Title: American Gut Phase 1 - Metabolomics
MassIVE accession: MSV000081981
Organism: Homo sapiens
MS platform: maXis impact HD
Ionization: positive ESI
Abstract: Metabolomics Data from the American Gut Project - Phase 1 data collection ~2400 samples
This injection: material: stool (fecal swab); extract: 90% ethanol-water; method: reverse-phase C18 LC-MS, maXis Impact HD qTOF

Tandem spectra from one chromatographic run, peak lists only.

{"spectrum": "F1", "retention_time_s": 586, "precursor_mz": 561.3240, "data": [[282.2764, 119], [285.2404, 61], [310.3144, 106], [395.1714, 61], [433.1787, 57], [515.3232, 133], [551.7365, 92], [559.3806, 734], [559.5162, 245], [561.3181, 1000]]}

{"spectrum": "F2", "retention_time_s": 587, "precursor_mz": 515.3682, "data": [[103.0786, 796], [147.0444, 932], [194.0416, 841], [277.2571, 682], [305.2946, 1000], [495.3915, 637], [498.4966, 568], [501.5253, 864], [513.3369, 568], [513.5097, 818]]}

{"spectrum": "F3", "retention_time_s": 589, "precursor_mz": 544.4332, "data": [[112.0147, 115], [113.0704, 86], [124.9383, 88], [133.0999, 117], [359.0699, 76], [373.1517, 76], [479.3223, 103], [541.5356, 134], [542.0065, 81], [544.4365, 1000]]}

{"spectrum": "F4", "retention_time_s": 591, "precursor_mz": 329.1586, "data": [[77.0020, 55], [172.0111, 42], [183.1015, 55], [283.1486, 143], [309.1922, 46], [311.2222, 55], [327.2112, 94], [327.2520, 57], [329.1552, 1000]]}

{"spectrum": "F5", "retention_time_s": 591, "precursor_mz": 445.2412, "data": [[179.1128, 61], [307.3112, 49], [312.6967, 51], [343.1985, 44], [363.1742, 67], [399.2692, 80], [400.2411, 87], [442.4022, 46], [443.3281, 336], [445.2384, 1000]]}

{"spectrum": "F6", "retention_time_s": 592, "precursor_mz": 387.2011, "data": [[122.1046, 63], [191.1602, 42], [265.1774, 59], [283.1453, 49], [341.1871, 101], [368.1277, 51], [385.1381, 40], [385.2530, 604], [385.2923, 207], [387.1968, 1000]]}

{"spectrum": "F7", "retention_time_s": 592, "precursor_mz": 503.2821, "data": [[87.0453, 88], [92.0543, 83], [207.0359, 119], [285.1188, 88], [457.2808, 227], [458.2618, 83], [500.2469, 144], [501.3323, 122], [501.3678, 116], [503.2801, 1000]]}

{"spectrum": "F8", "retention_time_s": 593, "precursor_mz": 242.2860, "data": [[85.1002, 108], [195.1544, 12], [242.2834, 1000]]}

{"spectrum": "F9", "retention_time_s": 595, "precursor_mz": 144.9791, "data": [[121.9642, 1000], [131.9599, 506], [144.9802, 412]]}

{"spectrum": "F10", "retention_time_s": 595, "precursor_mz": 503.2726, "data": [[190.9061, 341], [240.9543, 386], [241.0941, 364], [287.0085, 409], [362.2800, 295], [457.2808, 1000], [477.7750, 398], [500.4052, 352], [501.3684, 988], [501.4998, 329]]}

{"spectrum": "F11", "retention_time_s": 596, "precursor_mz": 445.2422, "data": [[161.1235, 64], [208.9622, 50], [245.1035, 50], [250.1647, 51], [341.1854, 44], [399.2326, 143], [400.2482, 64], [443.1714, 57], [443.3303, 359], [445.2424, 1000]]}

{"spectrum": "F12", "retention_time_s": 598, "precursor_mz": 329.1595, "data": [[90.9771, 75], [225.1016, 69], [256.1335, 44], [283.1467, 42], [283.1748, 98], [286.3043, 69], [310.3095, 100], [312.3178, 50], [327.2119, 104], [329.1592, 1000]]}

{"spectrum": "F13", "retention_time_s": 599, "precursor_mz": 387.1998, "data": [[168.0692, 43], [278.0971, 43], [283.1452, 39], [341.1932, 70], [367.9929, 43], [372.2258, 39], [385.1917, 34], [385.2543, 260], [385.2975, 94], [387.1953, 1000]]}

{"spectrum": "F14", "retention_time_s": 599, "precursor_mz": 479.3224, "data": [[98.9811, 149], [99.1177, 57], [124.9381, 165], [151.0713, 83], [237.1394, 75], [267.1634, 62], [311.1288, 59], [375.2919, 68], [416.2445, 59], [479.3228, 1000]]}

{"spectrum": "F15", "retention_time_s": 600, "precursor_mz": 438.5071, "data": [[87.0414, 142], [98.9823, 1000], [175.1052, 121], [228.2032, 108], [259.1691, 104], [267.1708, 108], [283.1530, 117], [289.1292, 167], [419.1880, 92], [419.3796, 129]]}

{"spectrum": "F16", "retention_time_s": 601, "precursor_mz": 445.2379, "data": [[80.9464, 48], [90.9740, 54], [184.8823, 60], [297.8077, 68], [399.2343, 159], [400.2413, 62], [443.1887, 87], [443.2975, 80], [443.3351, 316], [445.2409, 1000]]}

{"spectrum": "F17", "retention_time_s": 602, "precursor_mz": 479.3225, "data": [[98.9844, 149], [142.9455, 71], [181.0829, 76], [242.2850, 47], [271.1689, 83], [311.1396, 180], [377.1866, 55], [432.7852, 47], [477.0016, 50], [479.3211, 1000]]}

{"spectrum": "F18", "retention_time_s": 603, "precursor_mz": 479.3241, "data": [[98.9829, 324], [124.9385, 135], [203.1068, 67], [205.9235, 89], [311.1305, 102], [313.9846, 58], [410.2144, 75], [477.1364, 71], [477.2905, 67], [479.3211, 1000]]}

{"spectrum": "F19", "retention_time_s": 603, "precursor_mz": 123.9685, "data": [[82.9304, 850], [90.9337, 1000]]}

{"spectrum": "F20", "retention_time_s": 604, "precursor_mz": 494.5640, "data": [[125.0547, 38], [227.2046, 30], [233.1795, 55], [328.8067, 32], [435.2621, 32], [437.2234, 33], [453.3350, 31], [456.9536, 31], [492.5580, 36], [494.5669, 1000]]}

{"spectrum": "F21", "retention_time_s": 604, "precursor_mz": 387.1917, "data": [[128.1047, 106], [218.9204, 172], [341.1936, 748], [385.2138, 172], [385.2581, 1000], [385.2914, 960]]}

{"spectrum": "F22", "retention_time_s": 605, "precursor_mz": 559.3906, "data": [[164.0742, 567], [178.0818, 550], [272.1866, 617], [293.2952, 634], [515.3130, 1000], [518.9651, 550], [542.9741, 583], [556.3703, 983], [556.8768, 600], [557.3898, 550]]}

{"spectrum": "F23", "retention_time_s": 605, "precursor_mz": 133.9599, "data": [[122.9653, 62], [123.9622, 1000], [133.9569, 611]]}

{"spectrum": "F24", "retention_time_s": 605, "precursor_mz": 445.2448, "data": [[184.8664, 45], [226.1150, 103], [341.1981, 53], [399.2347, 186], [427.2850, 51], [427.8513, 64], [441.9387, 45], [443.2978, 195], [443.3296, 210], [445.2415, 1000]]}

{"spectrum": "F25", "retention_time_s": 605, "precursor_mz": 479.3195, "data": [[98.9837, 121], [135.0011, 49], [255.2309, 45], [311.1310, 233], [312.1350, 47], [365.1630, 61], [431.3391, 49], [477.3046, 49], [477.3641, 99], [479.3228, 1000]]}

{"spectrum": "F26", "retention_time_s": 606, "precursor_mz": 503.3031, "data": [[160.1209, 299], [380.1148, 215], [385.2310, 215], [440.8521, 308], [455.3085, 299], [457.2407, 224], [457.2784, 224], [501.2841, 280], [501.3757, 1000], [501.5107, 383]]}

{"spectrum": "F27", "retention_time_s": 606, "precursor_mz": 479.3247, "data": [[80.9467, 51], [98.9815, 65], [124.9368, 54], [165.0877, 39], [267.1758, 62], [415.1120, 56], [459.2780, 63], [476.2881, 43], [476.3464, 51], [479.3228, 1000]]}

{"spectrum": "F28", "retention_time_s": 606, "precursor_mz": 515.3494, "data": [[90.9682, 468], [161.1357, 468], [177.1591, 532], [296.0242, 596], [345.1174, 1000], [469.3122, 787], [476.9892, 489], [512.4106, 745], [513.3324, 617], [513.4111, 532]]}

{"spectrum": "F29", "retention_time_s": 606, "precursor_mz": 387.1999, "data": [[82.9443, 63], [167.9715, 53], [195.0658, 57], [205.1069, 53], [216.9179, 51], [283.1531, 67], [341.1838, 139], [385.2594, 278], [385.2868, 308], [387.1974, 1000]]}

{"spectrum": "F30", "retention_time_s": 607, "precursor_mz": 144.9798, "data": [[121.9643, 1000], [122.9665, 22], [123.9615, 23], [131.9599, 479], [144.9803, 419]]}

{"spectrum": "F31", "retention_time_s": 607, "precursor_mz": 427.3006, "data": [[90.9744, 89], [92.0562, 56], [123.0769, 49], [208.8335, 53], [233.1493, 47], [239.1396, 47], [261.1964, 60], [269.0030, 49], [424.1982, 49], [427.3046, 1000]]}

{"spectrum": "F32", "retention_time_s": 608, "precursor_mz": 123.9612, "data": [[83.0612, 26], [105.0422, 26], [105.9517, 25], [119.0969, 35], [121.9622, 45], [123.9619, 1000]]}

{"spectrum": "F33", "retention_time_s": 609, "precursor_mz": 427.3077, "data": [[93.0709, 50], [175.1102, 44], [181.0781, 61], [274.2221, 50], [336.3258, 53], [370.4133, 46], [390.1029, 69], [409.3051, 40], [425.2249, 46], [427.3027, 1000]]}

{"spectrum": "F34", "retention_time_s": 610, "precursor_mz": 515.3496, "data": [[256.2576, 369], [435.3796, 369], [444.9601, 369], [470.4435, 646], [473.2681, 523], [476.0018, 400], [512.4109, 1000], [512.4814, 539], [513.3627, 492], [513.4158, 631]]}

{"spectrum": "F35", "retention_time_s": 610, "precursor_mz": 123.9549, "data": [[105.9518, 1000], [107.0605, 836], [112.0250, 291]]}

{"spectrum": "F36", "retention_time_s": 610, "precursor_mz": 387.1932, "data": [[89.0553, 44], [129.1077, 57], [319.1771, 43], [329.1096, 43], [333.3359, 64], [341.1831, 92], [385.2158, 62], [385.2571, 163], [385.2908, 101], [387.1971, 1000]]}

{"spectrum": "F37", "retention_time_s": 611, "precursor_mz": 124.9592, "data": [[105.9529, 743], [117.0626, 1000]]}

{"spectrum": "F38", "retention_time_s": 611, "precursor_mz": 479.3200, "data": [[89.0568, 58], [98.9803, 95], [135.0011, 50], [158.9658, 58], [177.9741, 70], [213.0489, 56], [311.1343, 83], [423.2805, 72], [477.3106, 97], [479.3230, 1000]]}

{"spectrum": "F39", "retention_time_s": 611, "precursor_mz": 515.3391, "data": [[91.0524, 694], [100.1087, 806], [156.9854, 666], [293.2926, 694], [294.1322, 639], [308.9937, 750], [359.2001, 639], [446.9941, 806], [467.1566, 1000], [469.3026, 750]]}

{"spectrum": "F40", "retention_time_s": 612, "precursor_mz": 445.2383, "data": [[126.9703, 62], [207.0849, 32], [273.1513, 48], [338.3408, 34], [399.1620, 35], [399.2368, 142], [443.2412, 73], [443.2962, 160], [443.3439, 88], [445.2404, 1000]]}

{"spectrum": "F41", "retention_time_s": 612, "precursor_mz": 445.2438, "data": [[107.9647, 91], [143.0608, 65], [253.3054, 56], [311.2980, 67], [399.1945, 83], [399.2344, 72], [400.2329, 65], [443.2675, 53], [443.3361, 237], [445.2399, 1000]]}

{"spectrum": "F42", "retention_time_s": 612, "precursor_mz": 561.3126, "data": [[89.0680, 78], [292.1424, 76], [310.3038, 103], [431.3858, 133], [515.3193, 207], [558.4551, 184], [558.5289, 80], [559.3828, 1000], [559.4656, 156], [559.5156, 306]]}

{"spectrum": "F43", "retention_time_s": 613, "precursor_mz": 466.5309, "data": [[193.0839, 29], [239.1452, 28], [242.1673, 28], [267.1454, 27], [269.1500, 26], [311.1604, 28], [407.2382, 27], [449.3324, 26], [464.3997, 38], [466.5322, 1000]]}

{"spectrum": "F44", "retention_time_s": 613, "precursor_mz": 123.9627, "data": [[84.0621, 31], [123.9622, 1000]]}

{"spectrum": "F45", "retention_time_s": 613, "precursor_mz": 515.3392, "data": [[149.0932, 453], [219.1378, 755], [256.2723, 604], [346.1180, 509], [455.1853, 886], [457.2429, 509], [467.3198, 471], [469.3170, 509], [512.4505, 547], [512.5051, 1000]]}

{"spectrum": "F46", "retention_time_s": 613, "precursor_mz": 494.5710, "data": [[98.9812, 64], [142.0606, 35], [209.0591, 49], [290.8011, 43], [375.2520, 45], [453.3372, 50], [491.2878, 45], [492.5464, 39], [492.9870, 61], [494.5652, 1000]]}

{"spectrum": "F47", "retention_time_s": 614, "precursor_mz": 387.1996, "data": [[256.2762, 40], [284.1593, 46], [320.8566, 46], [321.1592, 41], [331.1952, 50], [341.1945, 84], [385.1668, 38], [385.2520, 135], [385.2949, 146], [387.1987, 1000]]}

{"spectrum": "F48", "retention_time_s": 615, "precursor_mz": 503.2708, "data": [[168.0572, 415], [183.0822, 462], [306.0793, 462], [415.2445, 492], [437.1815, 707], [457.2638, 1000], [499.0733, 462], [501.3365, 585], [501.3854, 892], [501.5126, 569]]}

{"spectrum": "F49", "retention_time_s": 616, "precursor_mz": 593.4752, "data": [[90.9752, 49], [108.0829, 44], [272.0194, 53], [310.2985, 48], [383.2847, 46], [537.2346, 48], [590.4164, 90], [591.3621, 90], [591.4023, 79], [593.4781, 1000]]}

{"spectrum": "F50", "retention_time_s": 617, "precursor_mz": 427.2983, "data": [[82.9434, 117], [90.9726, 70], [158.9632, 89], [163.1500, 78], [201.0412, 63], [255.0634, 73], [405.9725, 76], [411.2942, 60], [424.5123, 68], [427.3017, 1000]]}

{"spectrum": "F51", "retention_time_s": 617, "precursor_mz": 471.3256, "data": [[135.1149, 91], [204.1297, 73], [242.2866, 113], [288.9843, 91], [409.3880, 81], [449.2894, 94], [468.3056, 99], [468.4399, 124], [468.5464, 121], [471.3236, 1000]]}

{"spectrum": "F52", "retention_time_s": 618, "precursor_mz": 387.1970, "data": [[104.9918, 37], [123.1192, 49], [341.1931, 149], [343.2052, 37], [385.1407, 37], [385.1807, 35], [385.2552, 272], [385.2905, 167], [385.4172, 52], [387.1976, 1000]]}

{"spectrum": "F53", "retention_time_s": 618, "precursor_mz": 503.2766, "data": [[195.0068, 75], [319.3176, 53], [400.2422, 50], [400.3927, 51], [457.2730, 283], [492.5056, 61], [501.2045, 72], [501.3266, 134], [501.3950, 96], [503.2828, 1000]]}

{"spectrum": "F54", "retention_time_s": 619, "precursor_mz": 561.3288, "data": [[97.0614, 63], [166.0905, 89], [283.2600, 87], [515.3339, 146], [516.3251, 81], [519.2588, 65], [558.4590, 132], [559.3829, 1000], [559.5222, 334], [561.3276, 981]]}

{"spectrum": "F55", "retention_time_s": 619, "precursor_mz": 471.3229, "data": [[187.0345, 165], [189.1257, 46], [191.1790, 48], [322.9880, 48], [345.2388, 46], [346.2172, 46], [451.3485, 48], [468.5374, 250], [469.2552, 50], [471.3242, 1000]]}

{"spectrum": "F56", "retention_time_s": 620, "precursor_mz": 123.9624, "data": [[83.0620, 18], [100.9444, 21], [121.9656, 24], [123.9619, 1000]]}

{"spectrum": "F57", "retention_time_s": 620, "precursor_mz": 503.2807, "data": [[136.1209, 54], [311.1745, 47], [341.1864, 48], [457.2776, 147], [458.2775, 66], [488.5318, 59], [500.4363, 48], [501.3401, 152], [501.3875, 45], [503.2843, 1000]]}

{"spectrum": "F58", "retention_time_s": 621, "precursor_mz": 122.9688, "data": [[103.9532, 1000], [122.9674, 500]]}

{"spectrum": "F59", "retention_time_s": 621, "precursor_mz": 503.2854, "data": [[85.0962, 35], [370.3282, 36], [413.1435, 33], [457.2778, 56], [485.4760, 33], [500.4140, 36], [500.4943, 47], [501.3835, 167], [501.4753, 37], [503.2820, 1000]]}

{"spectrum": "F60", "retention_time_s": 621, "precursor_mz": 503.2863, "data": [[265.2052, 34], [290.1992, 32], [300.9358, 39], [303.2797, 32], [342.2149, 45], [432.7423, 38], [457.2721, 130], [501.3410, 80], [501.3802, 59], [503.2835, 1000]]}
